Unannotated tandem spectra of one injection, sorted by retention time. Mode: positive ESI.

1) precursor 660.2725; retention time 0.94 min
97.0275 11
133.0484 4
136.0614 4
169.0469 4
184.1335 4
200.1281 11
210.1081 4
218.1353 7
219.1372 3
228.1248 6
229.0707 6
230.1209 3
242.1163 4
246.1328 100
247.1377 10
264.1432 8
339.1557 3
350.1800 4
378.1703 5
383.3798 3
509.2572 3

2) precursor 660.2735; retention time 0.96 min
86.1024 4
88.0394 5
97.0291 20
115.0364 8
133.0520 7
165.0565 3
200.1287 16
201.1330 3
211.0592 8
218.1365 5
219.1433 3
227.1051 5
228.1252 19
242.1102 4
246.1340 100
247.1360 15
248.1414 4
264.1392 7
311.1783 4
320.1590 4
330.0665 3
332.1651 5
339.1549 3
340.1575 5
341.1710 3
357.1750 4
360.1654 5
378.1711 8
396.1862 4
408.0125 4
454.1905 4
457.1936 3
497.1915 3
625.9791 3
642.2431 6
643.2664 4

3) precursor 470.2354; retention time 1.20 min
90.0527 50
101.1070 38
111.0770 36
136.0733 38
143.0876 38
147.0746 52
148.0579 36
155.0812 81
170.0493 51
171.0764 39
172.0766 35
173.0961 33
187.0702 41
188.1067 60
211.1098 43
214.1304 100
226.1191 45
244.1293 44
287.1449 36
299.1592 52
303.0812 43
315.1637 51
316.1796 33
356.1975 33
361.6777 41
369.3822 35
379.1687 41
384.2089 36
392.1743 33
397.2143 77
398.2202 35
426.2033 33
438.2087 68
456.0036 33
456.2383 48
467.2359 58

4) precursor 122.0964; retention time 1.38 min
77.0386 26
78.0417 3
79.0550 52
80.0535 7
95.0495 10
102.0471 6
103.0548 37
105.0452 14
105.0692 100
106.0732 16
120.0769 4

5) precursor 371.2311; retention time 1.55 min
84.0824 27
85.0851 12
86.0593 12
97.0352 11
97.0995 13
98.1028 15
107.0532 12
123.0696 13
127.0873 15
128.0692 10
129.0638 22
129.1014 27
130.0854 41
143.0800 11
147.1171 23
155.0872 17
156.1216 19
162.0840 11
173.0947 16
183.0181 12
186.1356 10
197.1268 100
200.0356 14
201.9880 10
216.0526 11
229.9745 12
254.0670 14
260.1981 10
261.1564 11
262.1513 12
270.1815 13
282.0912 11
305.3529 11
309.1185 19
356.2106 13
371.2296 40

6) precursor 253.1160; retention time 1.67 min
84.9601 13
110.0650 12
110.9756 6
120.0805 100
126.0937 6
128.0012 5
130.1002 7
131.0446 6
132.0799 10
136.0114 9
136.9314 7
138.0561 7
142.0786 7
143.0558 7
145.0865 6
147.0756 6
147.9591 9
149.0619 9
151.9199 6
154.0479 11
155.9746 7
162.0932 23
164.1118 26
166.0860 13
170.0491 8
170.9131 8
177.9221 9
182.1153 7
191.1161 19
196.1529 7
205.9104 7
207.1177 7
212.0934 7
214.9962 6
226.1731 5
240.0406 5

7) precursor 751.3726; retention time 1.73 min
124.0400 11
138.0545 11
170.1040 14
244.1654 18
256.0458 13
276.0803 12
276.1252 11
293.0519 17
299.0384 19
301.1876 22
302.1805 12
305.1183 10
323.1376 14
379.9073 13
380.1575 21
386.2034 11
388.1875 13
404.1635 11
423.2111 19
452.2028 10
457.1427 13
469.2741 17
516.0060 11
526.3077 16
559.2446 15
590.7425 11
594.1691 11
613.5324 12
618.1704 13
622.0204 10
693.3668 11
714.5506 11
729.9467 11
747.8002 12
748.2557 13
751.3681 100

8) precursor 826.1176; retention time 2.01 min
188.0712 33
189.0763 4
205.0965 18
622.0290 100
623.0284 15

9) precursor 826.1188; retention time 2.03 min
146.0594 7
188.0707 35
189.0753 5
205.0970 12
622.0290 100
623.0316 15
624.0353 3

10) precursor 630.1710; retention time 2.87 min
85.0280 13
120.0767 4
129.0536 6
129.1026 5
153.0198 7
156.0811 4
177.0543 8
219.0213 5
243.0853 5
245.1198 4
253.0538 7
262.0793 4
276.2337 4
285.1059 5
301.0719 4
303.0168 4
303.0879 100
304.0883 27
325.0700 18
326.0695 4
331.0998 69
332.1135 4
337.0582 7
341.0412 6
377.0556 6
395.0632 4
397.2180 4
401.0755 9
419.0664 9
439.1416 4
465.1325 4
476.1219 24
477.1167 8
483.1115 21
487.1153 9
627.3607 6

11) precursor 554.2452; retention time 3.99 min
120.0129 3
136.9324 3
173.0461 5
186.0971 4
198.1901 5
212.8412 4
213.0764 4
218.9251 3
225.0922 6
234.9254 3
266.8867 3
284.9102 6
298.1708 4
311.0557 4
326.1267 4
337.2512 5
355.2674 5
381.7471 3
393.0684 3
401.2765 4
411.0511 5
429.2537 4
441.0311 4
455.9416 4
469.6910 3
473.8005 4
485.2784 4
489.5819 3
496.7551 4
500.2040 5
504.1995 3
518.2304 6
536.2292 14
536.2538 16
537.2302 5
554.2451 100

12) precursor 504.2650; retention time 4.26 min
141.0195 3
195.0045 3
211.9286 2
212.0979 2
253.9287 3
291.1606 4
304.8973 3
324.0962 3
327.0971 2
338.9831 2
350.1714 2
377.2280 1
392.0809 4
392.1962 2
393.2105 2
394.8586 2
395.2429 2
422.2260 2
425.8101 2
432.0955 2
432.6523 2
442.2524 3
450.2295 1
451.2363 3
458.2551 2
468.2429 8
471.2483 2
486.2476 8
487.2561 4
488.2532 2
502.3081 2
502.3758 2
504.2625 100

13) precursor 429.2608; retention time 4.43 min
86.0955 6
133.0604 8
182.9411 4
189.9546 4
204.9387 3
211.9355 4
248.9409 6
261.0516 4
280.9822 5
318.0593 5
331.9026 7
350.7676 4
354.8955 5
363.1624 7
366.8613 5
388.9893 4
429.2632 100

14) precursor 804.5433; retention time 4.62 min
83.0480 8
86.0935 12
130.0594 7
157.0839 8
205.9746 7
214.1335 9
232.9089 9
258.8447 9
268.1676 7
292.7796 11
294.1818 14
305.1548 9
334.9703 11
361.2630 8
364.0525 7
428.8454 9
489.7437 12
497.7899 9
516.6313 7
528.9525 9
552.0352 8
556.3057 9
560.2590 9
571.8646 8
592.5826 8
627.6744 8
634.9941 9
636.2485 10
636.7391 8
641.9091 8
654.5129 10
690.7092 7
695.9866 8
758.3156 12
801.4449 9
804.5499 100

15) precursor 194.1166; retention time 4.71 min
107.0493 100
108.0499 6
116.9770 10
119.0830 6
135.0450 88
136.0454 21
136.9285 8
137.1047 7
148.8988 8
154.9702 6
165.1040 6
169.9257 9
170.9359 8
194.1179 17

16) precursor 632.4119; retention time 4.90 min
355.2639 100
356.2664 28
357.2694 3
373.2737 25
374.2802 7
410.7662 3
431.2780 9
437.2738 3
447.2415 12
448.2456 6
465.2542 28
466.2559 9
483.2666 7

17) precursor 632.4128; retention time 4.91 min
337.2545 5
355.2643 100
356.2668 25
373.2760 22
374.2798 7
410.2575 4
431.2795 27
432.2821 7
437.2787 4
447.2435 18
448.2532 3
449.2899 3
465.2571 20
466.2564 5
483.2594 7

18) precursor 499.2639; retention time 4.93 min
95.0834 4
315.1591 3
355.2592 6
356.2690 5
407.1668 4
408.1689 9
424.6636 4
427.1912 3
437.2229 3
445.2365 3
447.2349 5
453.2603 100
454.2676 15
455.2659 6
471.2591 11

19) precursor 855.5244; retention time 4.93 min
262.1268 7
355.2642 4
382.3341 5
428.7159 6
431.2690 10
432.2798 4
433.3048 6
447.2430 20
448.1417 6
448.2370 6
448.3368 7
449.2439 12
453.2592 19
464.2158 6
465.2517 77
465.3213 6
469.2665 6
483.2641 11
484.2389 5
484.2840 9
532.1999 9
566.3178 5
589.2426 6
615.8636 9
625.2281 6
642.3891 5
648.8348 6
652.3828 6
669.1335 5
682.1446 4
684.3420 5
703.1184 5
748.4660 4
771.4194 5
814.3975 6
855.5300 100

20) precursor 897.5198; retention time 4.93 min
355.2562 5
431.2816 11
432.2818 4
433.2865 4
453.2557 14
454.2547 3
466.2541 3
489.2349 100
490.2400 27
491.2318 25
492.2290 6
493.2378 3
669.8286 3
855.5452 5
856.5269 4
862.5409 5

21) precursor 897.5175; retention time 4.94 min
80.9488 4
355.2636 6
356.2656 3
431.2787 18
449.3079 5
453.2566 16
454.2573 4
465.2456 5
471.2735 4
489.2359 100
490.2357 20
491.2343 41
492.2362 12
856.5334 6
877.5198 5

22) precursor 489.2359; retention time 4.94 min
80.9473 94
159.1181 8
161.1307 10
183.1193 10
187.1591 10
203.1133 9
213.1444 8
214.1733 8
220.9371 8
227.1413 8
249.0797 9
261.1876 8
320.2396 11
355.2598 14
356.2665 25
358.0721 9
369.1457 9
411.2176 23
420.2371 13
429.2302 28
431.2746 68
432.1694 8
432.2817 46
435.2502 8
436.2398 8
447.2368 100
447.4334 9
448.2404 17
449.2838 11
453.2639 46
454.2695 33
465.2509 72
466.2465 19
468.2612 8
483.2516 9
489.2333 22

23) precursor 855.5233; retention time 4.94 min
91.0539 6
143.0477 7
200.1573 9
201.1681 6
215.9010 6
226.9502 6
275.2126 6
355.2709 14
356.2726 6
414.3030 7
431.2766 8
432.2822 7
433.2862 8
447.2467 27
448.2423 8
448.4938 7
449.9437 6
453.2630 25
454.6749 5
465.2514 51
466.2150 5
466.2571 11
483.2624 29
484.2609 13
523.7583 7
533.7043 5
581.3995 5
590.2393 5
623.2030 10
651.3723 5
651.8951 5
670.3572 6
713.4132 6
739.2067 6
821.4965 5
855.5313 100

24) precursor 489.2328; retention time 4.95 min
80.9481 75
82.9449 17
91.0552 32
151.0058 10
159.1125 10
161.1355 13
199.1522 20
213.1628 18
226.9606 14
227.1817 10
244.1889 14
260.1048 10
283.0639 10
319.2415 11
323.0830 11
355.2587 44
391.0380 11
393.2170 13
411.2362 30
429.2383 25
430.2370 10
431.2778 100
433.2372 61
434.2474 22
447.2414 45
448.2381 18
449.2837 11
451.2368 19
453.2599 44
454.2651 27
456.2487 13
457.2025 10
465.2540 91
466.2538 13
471.2461 10
483.2665 24

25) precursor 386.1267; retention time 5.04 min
106.0402 12
106.0628 8
116.9570 9
140.0463 8
156.0147 11
165.0464 13
182.0497 7
197.0166 12
228.0633 10
229.1078 26
230.1127 36
231.1207 15
232.1258 9
233.0980 12
234.9501 9
245.1060 11
254.9067 6
258.9220 10
264.1372 13
264.9010 12
268.8954 11
273.8822 12
282.0609 16
299.1392 5
304.1306 9
315.3703 13
322.8165 7
323.0958 11
329.3701 9
363.0727 10
384.0880 7
386.1252 100

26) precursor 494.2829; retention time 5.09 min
84.0883 6
90.9757 10
98.9532 11
128.9481 12
139.0028 9
164.9144 6
167.9151 8
226.8944 9
248.9152 10
274.8914 16
283.9335 10
286.9383 8
328.8593 5
333.0820 12
335.9590 9
344.9957 11
346.9374 10
350.8938 6
353.2682 7
405.7124 10
412.9712 7
415.0768 9
429.2271 14
433.1450 5
439.2609 10
447.2384 10
448.2375 8
454.2679 12
455.2325 12
459.2537 10
465.2325 8
465.2577 14
467.2403 16
476.2792 6
488.2639 10
494.2854 100

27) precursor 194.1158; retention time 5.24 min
91.0522 5
98.0621 17
102.9479 5
107.0482 49
108.0499 9
135.0449 100
136.0465 5
137.0171 5
151.0604 12
153.1362 7
170.9134 4
176.0706 6

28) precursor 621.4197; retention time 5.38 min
125.9884 3
206.9673 4
247.9315 4
248.9785 4
269.9396 4
287.9459 6
288.9347 3
289.9383 4
290.9290 8
309.9530 6
329.9433 3
331.9563 14
333.9481 5
351.9679 5
352.9444 6
353.9586 5
371.9543 3
372.9568 5
391.9726 6
393.9688 14
411.9884 5
413.9840 14
415.9677 14
455.9855 19
457.9770 6
475.9893 21
477.0017 5
477.9903 37
540.0050 100
541.0136 9
558.0168 25
559.0146 5
621.4222 5

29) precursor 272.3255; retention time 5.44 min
184.2043 4
186.2224 31
187.2264 8
270.3153 100
272.3228 5

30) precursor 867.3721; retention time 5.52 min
217.9870 3
326.9060 3
437.1886 4
453.1678 100
454.1718 13
455.1772 12
723.1247 3

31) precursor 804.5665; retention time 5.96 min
415.2823 100
416.2855 19
433.2925 16
434.2966 3

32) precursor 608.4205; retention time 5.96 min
175.1485 4
229.1998 3
243.2093 3
247.1704 3
275.2067 3
339.2714 6
340.2772 3
357.2800 100
358.2838 33
359.2861 5
412.2737 5
421.2774 4
431.2463 17
432.2521 8
449.2560 26
450.2600 5
467.2661 16
468.2776 6

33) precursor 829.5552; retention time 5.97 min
415.2795 7
436.2534 3
437.1957 24
437.2630 100
438.1964 7
438.2659 30
439.1976 4
757.5121 3
825.5406 5
829.5556 4

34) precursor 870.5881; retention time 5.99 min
80.9486 11
109.0644 7
153.1242 6
175.1182 5
195.0016 5
280.2722 5
285.1865 5
306.2837 10
307.2847 8
337.2751 100
338.2752 29
410.1989 11
417.2364 5
432.1790 5
433.2867 5
437.2737 19
438.2700 8
456.2921 6
460.2811 28
462.2854 6
473.2484 7
474.2520 13
475.2356 35
476.2431 16
476.4029 5
478.2370 9
478.2945 65
479.2996 26
480.2996 12
549.1719 8
569.1575 5
626.3969 7
645.1683 5
726.9068 8
730.3840 5
839.4827 5

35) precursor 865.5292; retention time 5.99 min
80.9473 14
82.9454 5
83.0609 3
156.1233 5
299.1445 4
337.2697 17
340.1670 4
357.2802 5
358.2702 3
415.2764 4
437.2651 25
438.2630 8
460.2780 4
473.2417 100
474.2453 26
475.2347 17
478.2943 10
525.0654 3
613.2629 3
617.3705 3
637.2692 4
824.5531 6

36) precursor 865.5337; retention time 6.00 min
80.9485 13
82.9448 9
173.0222 4
263.2346 4
337.2756 16
346.1807 5
357.2870 4
408.9353 4
409.0856 3
415.2950 6
437.2608 23
438.2633 6
449.2540 4
460.2757 6
471.2287 4
473.2412 100
474.2465 41
475.0133 4
475.2361 37
475.8108 7
476.2410 4
476.2855 4
477.7006 5
478.2859 6
555.1948 5
596.2061 3
639.8664 4
653.8646 4
678.8674 5
751.1570 4
798.9823 4
817.5627 4
823.5375 7
826.5237 4
835.4978 4
861.4959 4

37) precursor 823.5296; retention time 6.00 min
83.0574 12
140.0696 11
213.0571 10
226.9529 11
395.2153 11
407.1788 11
410.1980 11
411.2031 15
415.2724 32
416.2789 15
427.2843 13
429.2223 22
431.2483 27
432.2752 12
434.8102 10
437.2557 27
437.5068 13
449.2622 78
450.2516 17
467.2704 27
505.2565 11
607.2397 11
618.3861 11
619.3895 18
623.9240 11
627.3911 21
627.8980 10
628.9010 10
663.1192 11
681.2302 12
699.3391 11
739.1643 11
764.4537 10
771.1255 13
791.4296 12
823.5375 100

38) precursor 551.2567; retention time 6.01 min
93.0714 14
140.0664 18
155.0818 14
156.9868 11
157.0792 7
158.9628 19
258.1194 8
296.0557 15
323.2639 8
325.1303 13
340.1693 11
361.2711 9
370.8128 12
397.3998 11
412.1843 9
413.2419 9
415.2884 25
427.9721 12
430.2144 8
433.2862 9
435.8328 7
436.0741 10
437.1084 9
437.2637 100
438.2716 23
441.3664 11
449.2497 12
450.1745 8
468.2682 10
481.1037 8
483.2453 7
495.2179 15
505.2403 12
506.2527 8
513.2519 12
523.2391 8

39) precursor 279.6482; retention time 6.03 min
81.0691 16
84.9586 12
95.0883 14
104.1090 52
109.1003 16
112.9923 50
119.0905 10
125.0001 22
128.0690 10
131.0008 27
131.9747 10
136.9355 11
139.0274 9
149.0100 10
150.0435 15
158.0438 20
162.9506 18
163.9836 9
167.0468 11
181.0218 12
184.0728 100
192.9051 11
192.9570 40
198.9701 26
203.0521 9
210.9669 14
214.9314 13
224.1022 9
225.1367 13
226.1349 9
234.1422 10
239.9938 12
243.1344 11
244.0233 11
255.0098 9
259.1147 11

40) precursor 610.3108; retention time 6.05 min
86.0943 6
90.9774 8
104.0903 7
104.1085 28
113.0016 9
123.0034 7
147.1161 6
157.0940 5
175.0253 11
191.1600 6
198.1190 7
200.9517 7
215.0486 7
218.8633 5
293.9878 9
304.0244 7
337.2627 10
411.7488 5
433.1652 6
467.2685 8
478.9727 6
483.2489 100
484.2451 20
485.2378 5
492.2219 8
495.1976 6
523.2734 6
542.3254 27
543.3295 5
568.2164 7
574.0742 5
574.2753 7
585.1651 6
589.1025 7
592.2254 6
607.3882 13

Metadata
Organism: Lactobacillus gasseri
MS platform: maXis
Preparation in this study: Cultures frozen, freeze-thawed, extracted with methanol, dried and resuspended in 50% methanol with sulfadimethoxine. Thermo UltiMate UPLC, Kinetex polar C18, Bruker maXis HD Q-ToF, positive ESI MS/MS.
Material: bacterial culture
Time: 72 h anaerobic incubation
Method: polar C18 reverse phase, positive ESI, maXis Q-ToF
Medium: fecal culture medium with bile salts
Extract: methanol
Strain: Lactobacillus gasseri EX336960VC06
Dataset: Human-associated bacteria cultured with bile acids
